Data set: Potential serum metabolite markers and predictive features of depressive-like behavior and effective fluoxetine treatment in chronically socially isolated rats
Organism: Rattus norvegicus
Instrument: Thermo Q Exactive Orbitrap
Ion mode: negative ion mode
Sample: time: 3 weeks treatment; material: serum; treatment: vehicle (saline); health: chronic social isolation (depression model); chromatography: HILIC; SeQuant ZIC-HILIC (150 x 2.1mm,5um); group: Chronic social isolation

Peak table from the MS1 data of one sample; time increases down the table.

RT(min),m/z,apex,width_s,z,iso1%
8.62,245.0433,1.2e5,19,-,-
8.62,198.9924,1.1e5,10,-,-
8.62,223.0400,9.7e4,10,-,-
8.62,433.2357,7.7e4,23,-,-
8.62,99.0097,7.4e4,26,-,-
8.62,144.0314,6.9e4,26,-,-
8.62,157.0154,6.5e4,33,-,-
8.62,275.0538,6.4e4,13,-,-
8.62,120.9025,6.3e4,43,-,-
8.62,172.0261,5.4e4,23,-,-
8.62,292.1400,4.7e4,23,-,-
8.62,265.1478,4.4e4,16,-,-
8.62,194.9872,4.2e4,16,-,-
8.62,73.0296,4.1e4,33,-,-
8.62,162.8950,4.1e4,13,-,-
8.62,232.0465,3.4e4,26,-,-
8.62,302.0727,3.1e4,16,-,-
8.62,210.0704,2.9e4,23,-,-
8.62,103.0047,2.1e4,16,-,-
8.62,173.0465,1.8e4,30,-,-
8.62,128.9609,1.6e4,36,-,-
8.68,147.0311,5.5e5,53,1,6
8.68,140.0114,4.0e5,10,-,-
8.68,231.9319,2.7e5,20,-,-
8.68,774.8393,1.2e5,10,2,66
8.68,263.0632,9.9e4,13,-,-
8.68,161.0102,7.4e4,20,-,-
8.68,66.0097,6.0e4,36,-,-
8.68,116.0366,5.4e4,16,-,-
8.68,89.0336,5.3e4,40,-,-
8.68,96.0099,4.7e4,23,-,-
8.68,338.0896,4.1e4,16,-,-
8.68,135.9721,4.1e4,16,-,-
8.68,146.0187,4.0e4,23,-,-
8.68,104.0445,3.6e4,184,-,-
8.68,173.0826,2.8e4,43,-,-
8.68,232.9318,2.8e4,16,-,-
8.68,166.0154,2.8e4,16,-,-
8.68,205.0359,2.5e4,16,-,-
8.68,221.0670,2.5e4,26,-,-
8.68,599.3194,2.4e4,13,-,-
8.68,191.0204,2.4e4,20,-,-
8.68,208.0549,2.3e4,26,-,-
8.68,165.0565,1.5e4,40,-,-
8.73,315.0932,3.6e5,23,-,-
8.73,86.0002,2.0e5,23,-,-
8.73,116.9085,1.7e5,36,-,-
8.73,118.9054,1.7e5,36,-,-
8.73,293.0488,7.5e4,23,-,-
8.73,135.0369,5.5e4,16,-,-
8.73,187.9426,4.4e4,26,-,-
8.73,159.0672,3.6e4,26,-,-
8.73,345.1038,2.6e4,20,-,-
8.73,89.0082,1.8e4,40,-,-
8.73,118.0173,1.4e4,43,-,-
8.79,90.0312,4.7e4,53,-,-
8.79,230.0122,4.5e4,20,-,-
8.79,227.1406,4.4e4,20,-,-
8.79,131.0474,4.1e4,36,-,-
8.79,138.0320,3.5e4,43,-,-
8.79,302.0352,2.6e4,17,-,-
8.79,88.0046,2.4e4,33,-,-
8.84,276.0174,5.4e5,13,1,9
8.84,855.6607,4.7e5,13,1,52
8.84,829.6445,2.4e5,13,-,-
8.84,137.1057,2.4e5,17,-,-
8.84,361.1068,1.9e5,20,-,-
8.84,182.9976,1.1e5,17,-,-
8.84,239.1040,1.1e5,10,-,-
8.84,190.1093,9.2e4,13,-,-
8.84,831.6586,9.1e4,20,1,45
8.84,120.0138,8.8e4,40,-,-
8.84,140.9873,7.0e4,17,-,-
8.84,363.1070,5.7e4,16,-,-
8.84,180.0672,5.3e4,13,-,-
8.84,845.6742,3.7e4,20,-,-
8.84,274.0224,3.2e4,20,-,-
8.84,112.0166,2.8e4,30,-,-
8.84,113.0006,2.8e4,56,-,-
8.84,102.0288,2.4e4,29,-,-
8.90,775.5975,3.0e5,16,-,-
8.90,773.5823,2.0e5,13,-,-
8.90,666.3987,6.1e4,13,-,-
8.95,182.0138,2.7e5,13,-,-
8.95,175.0367,2.3e5,13,-,-
8.95,381.1879,1.8e5,13,-,-
8.95,132.0315,1.5e5,13,-,-
8.95,89.0030,1.1e5,20,-,-
8.95,143.0715,5.2e4,16,-,-
8.95,89.0070,3.1e4,49,-,-
8.95,187.0982,2.9e4,43,-,-
8.95,130.0602,2.6e4,39,-,-
8.95,89.0428,2.2e4,33,-,-
9.01,378.2414,5.7e5,13,1,26
9.01,748.4273,4.7e5,10,-,-
9.01,180.0345,1.6e5,16,-,-
9.01,181.0186,6.6e4,26,-,-
9.01,146.0469,5.2e4,23,-,-
9.01,128.0730,2.6e4,33,-,-
9.06,283.2637,1.6e5,17,-,-
